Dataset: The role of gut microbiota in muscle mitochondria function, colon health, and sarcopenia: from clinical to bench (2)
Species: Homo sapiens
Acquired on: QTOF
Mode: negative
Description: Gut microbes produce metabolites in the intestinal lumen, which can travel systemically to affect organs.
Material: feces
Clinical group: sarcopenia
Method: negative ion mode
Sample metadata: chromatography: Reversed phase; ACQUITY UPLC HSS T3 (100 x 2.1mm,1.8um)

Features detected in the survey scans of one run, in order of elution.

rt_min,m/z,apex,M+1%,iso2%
6.73,283.152,3.3e2,-,-
6.73,326.013,3.1e2,-,-
6.74,375.183,6.8e2,-,-
6.74,143.991,4.1e2,-,-
6.74,211.170,3.4e2,-,-
6.74,200.906,2.4e2,-,-
6.74,211.000,3.1e2,-,-
6.75,200.137,3.4e2,-,-
6.75,116.972,2.7e2,-,-
6.76,531.298,3.8e2,-,-
6.76,269.248,3.2e2,-,-
6.77,417.321,8.0e2,-,-
6.77,191.858,3.0e2,-,-
6.78,498.288,6.3e2,-,-
6.78,197.930,3.4e2,-,-
6.79,210.949,1.2e3,-,-
6.79,463.306,2.9e2,-,-
6.79,513.286,2.7e2,-,-
6.79,101.002,2.7e2,-,-
6.80,269.175,2.4e2,-,-
6.81,493.293,3.4e2,-,-
6.82,198.907,7.6e2,-,-
6.84,511.271,6.8e2,-,-
6.84,554.202,5.0e2,-,-
6.84,981.016,2.8e2,-,-
6.85,222.832,4.1e2,-,-
6.85,200.904,2.7e2,-,-
6.86,216.880,1.0e3,-,-
6.86,218.876,7.2e2,-,-
6.86,329.232,4.3e2,-,-
6.86,260.946,4.2e2,-,-
6.86,338.160,4.1e2,-,-
6.86,471.119,3.4e2,-,-
6.86,218.006,2.7e2,-,-
6.87,172.884,5.2e2,-,-
6.87,451.061,3.9e2,-,-
6.87,483.205,3.3e2,-,-
6.87,240.924,3.1e2,-,-
6.88,110.984,2.7e2,-,-
6.89,391.284,1.2e3,29,46
6.89,211.947,1.2e3,-,-
6.89,520.326,1.0e3,-,-
6.89,443.255,1.0e3,-,-
6.89,497.294,2.6e2,-,-
6.89,470.274,4.6e2,-,-
6.89,145.864,4.5e2,-,-
6.89,531.298,2.8e2,-,-
6.90,335.186,1.1e3,-,-
6.90,157.088,5.0e2,-,-
6.90,256.822,3.8e2,-,-
6.90,650.865,2.7e2,-,-
6.90,529.867,2.6e2,-,-
6.91,199.902,4.0e2,-,-
6.92,170.887,7.3e2,-,-
6.93,187.134,6.2e2,-,-
6.93,515.302,4.0e2,-,-
6.94,197.905,1.1e3,-,-
6.94,217.851,3.4e2,-,-
6.95,448.306,1.1e3,-,-
6.95,449.316,3.1e2,-,-
6.96,501.297,3.8e2,-,-
6.97,513.287,3.6e2,-,-
6.97,269.248,3.5e2,-,-
6.97,143.991,3.1e2,-,-
6.97,270.974,3.1e2,-,-
6.97,634.888,2.8e2,-,-
6.98,155.144,8.2e2,-,-
6.98,189.860,3.2e2,-,-
6.98,195.769,3.2e2,-,-
6.99,175.051,1.2e3,-,-
6.99,146.061,3.5e2,-,-
6.99,143.108,1.2e3,-,-
6.99,552.107,3.5e2,-,-
7.00,427.214,8.3e2,-,-
7.00,550.109,4.0e2,-,-
7.00,768.861,3.1e2,-,-
7.01,410.230,8.7e2,-,-
7.01,399.219,6.4e2,-,-
7.01,313.237,4.1e2,-,-
7.01,572.185,3.5e2,-,-
7.01,509.194,3.2e2,-,-
7.03,319.165,8.8e2,-,-
7.03,405.263,6.7e2,-,-
7.03,241.793,6.3e2,-,-
7.03,382.040,6.0e2,-,-
7.03,384.037,4.3e2,-,-
7.03,659.327,4.0e2,-,-
7.03,191.858,3.6e2,-,-
7.04,279.158,8.8e2,-,-
7.04,358.118,5.2e2,-,-
7.04,335.161,4.2e2,-,-
7.04,110.984,2.5e2,-,-
7.04,495.367,1.0e3,-,-
7.04,320.170,6.4e2,-,-
7.04,157.090,2.8e2,-,-
7.05,385.238,1.1e3,-,-
7.05,224.826,3.6e2,-,-
7.05,770.861,3.1e2,-,-
7.06,269.176,6.3e2,-,-
7.06,529.867,2.6e2,-,-
7.07,222.830,3.8e2,-,-
7.08,427.261,9.1e2,-,-
7.08,407.279,4.4e2,-,-
7.08,627.294,4.0e2,-,-
7.08,429.258,3.2e2,-,-
7.08,487.316,3.2e2,-,-
7.08,119.947,3.1e2,-,-
7.08,449.326,4.3e2,-,-
7.08,511.362,3.5e2,-,-
7.10,654.311,9.8e2,-,-
7.10,655.304,5.6e2,-,-
7.10,671.292,4.0e2,-,-
7.10,499.915,2.5e2,-,-
7.12,615.313,5.1e2,-,-
7.13,756.188,9.1e2,-,-
7.13,714.249,4.4e2,-,-
7.13,707.319,4.2e2,-,-
7.13,400.171,3.2e2,-,-
7.13,759.187,3.1e2,-,-
7.13,433.197,3.1e2,-,-
7.13,514.336,2.9e2,-,-
7.13,675.321,1.2e3,37,-
7.13,259.182,1.2e3,-,-
7.13,693.259,1.0e3,59,-
7.13,709.339,7.7e2,43,-
7.13,382.161,6.3e2,-,-
7.13,611.342,6.2e2,-,-
7.13,705.297,6.0e2,-,-
7.13,917.534,6.0e2,46,-
7.13,609.327,5.9e2,-,-
7.13,678.309,5.8e2,68,-
7.13,706.323,5.6e2,-,-
7.13,627.336,5.0e2,-,-
7.13,475.207,4.7e2,-,-
7.13,321.145,4.1e2,-,-
7.13,386.155,4.0e2,-,-
7.13,389.206,3.8e2,-,-
7.13,594.177,3.8e2,-,-
7.13,687.287,3.6e2,-,-
7.13,715.294,2.7e2,-,-
7.14,448.306,6.8e2,-,-
7.14,641.317,6.5e2,54,-
7.14,357.157,5.1e2,-,-
7.14,291.170,5.0e2,-,-
7.14,323.161,3.4e2,-,-
7.14,161.914,3.1e2,-,-
7.15,758.186,7.8e2,-,-
7.15,634.888,3.0e2,-,-
7.16,618.333,5.5e2,-,-
7.17,356.170,8.7e2,-,-
7.17,531.298,3.7e2,-,-
7.17,410.230,3.5e2,-,-
7.17,329.152,3.4e2,-,-
7.17,201.957,3.2e2,-,-
7.18,222.830,4.1e2,-,-
7.18,236.105,3.5e2,-,-
7.18,364.938,3.2e2,-,-
7.18,513.287,2.9e2,-,-
7.19,495.367,4.2e2,-,-
7.19,224.826,3.6e2,-,-
7.19,194.927,3.0e2,-,-
7.19,239.128,2.9e2,-,-
7.20,533.357,3.8e2,-,-
7.20,499.916,2.7e2,-,-
7.21,223.134,1.1e3,-,-
7.21,589.301,3.8e2,-,-
7.22,571.178,7.2e2,-,-
7.22,554.106,6.4e2,-,-
7.22,257.175,5.6e2,-,-
7.22,509.217,4.9e2,-,-
7.22,550.232,4.7e2,-,-
7.22,553.206,3.8e2,-,-
7.22,573.176,2.8e2,-,-
7.23,447.227,1.2e3,-,-
7.23,801.526,8.3e2,-,-
7.23,449.289,5.8e2,-,-
7.23,449.228,4.4e2,-,-
7.23,471.271,1.0e3,30,-
7.23,537.227,4.6e2,-,-
7.23,193.816,3.4e2,-,-
7.24,407.280,5.3e2,-,-
7.25,955.968,4.6e2,-,-
7.27,143.991,3.6e2,-,-
7.27,270.974,3.5e2,-,-
7.28,182.930,3.3e2,-,-
7.28,191.857,3.2e2,-,-
7.28,173.013,3.7e2,-,-
7.28,300.141,2.6e2,-,-
7.29,391.248,7.3e2,-,-
7.29,634.888,3.3e2,-,-
7.29,305.175,3.1e2,-,-
7.30,259.816,1.2e3,-,-
7.30,269.248,4.8e2,-,-
7.30,297.167,3.3e2,-,-
7.30,260.946,3.1e2,-,-
7.31,195.933,7.7e2,-,-
7.32,199.902,5.3e2,-,-
7.33,487.341,1.0e3,34,-
7.33,119.947,4.3e2,-,-
7.33,101.002,3.8e2,-,-
